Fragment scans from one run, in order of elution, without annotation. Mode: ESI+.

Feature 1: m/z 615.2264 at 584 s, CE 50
239.106	999
277.054	633
333.217	194
515.156	398

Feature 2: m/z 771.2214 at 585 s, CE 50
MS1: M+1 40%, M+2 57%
234.968	23
264.980	42
293.010	43
295.025	999
336.052	50
533.124	262

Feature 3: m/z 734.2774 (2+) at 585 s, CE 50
181.800	49
239.106	999
277.052	487
295.063	63
424.960	63
515.152	654
929.118	62

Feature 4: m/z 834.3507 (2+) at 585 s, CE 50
217.783	126
239.105	999
240.107	171
241.103	226
333.477	147
479.911	132
664.692	148
1085.282	167

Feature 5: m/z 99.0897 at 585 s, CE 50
44.781	913
48.613	860
66.962	926
78.760	859
88.467	999

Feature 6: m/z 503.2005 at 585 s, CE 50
178.907	292
247.092	941
248.094	999
262.268	298
449.476	326

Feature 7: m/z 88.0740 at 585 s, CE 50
43.018	219
43.324	123
44.765	113
70.065	477
72.164	129
88.076	999

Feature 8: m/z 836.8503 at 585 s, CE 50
125.568	411
128.190	459
239.106	999
246.537	426
247.413	456
444.870	435
679.027	519

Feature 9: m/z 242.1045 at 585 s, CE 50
70.065	542
84.081	299
88.076	490
99.092	286
112.100	285
131.118	999
156.035	443
174.865	313

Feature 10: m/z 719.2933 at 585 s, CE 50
131.118	246
239.107	999
240.110	441
241.102	991
622.504	181

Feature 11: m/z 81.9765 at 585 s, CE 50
41.815	999
51.631	841
52.449	891
78.163	923

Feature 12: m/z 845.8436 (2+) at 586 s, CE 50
156.841	77
191.193	81
239.106	999
242.625	83
261.088	981
372.433	82
401.424	84
499.178	87
859.195	88

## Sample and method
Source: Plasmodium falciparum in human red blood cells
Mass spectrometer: Thermo Orbitrap Exploris 240
Sample: time: 12 h; material: red blood cells; health: infected; dose: 41 µM; strain: PfD7-GFP; chromatography: HILIC; Atlantis Premier BEH Z-HILIC (100 x 2.1mm, 1.7um)
Title: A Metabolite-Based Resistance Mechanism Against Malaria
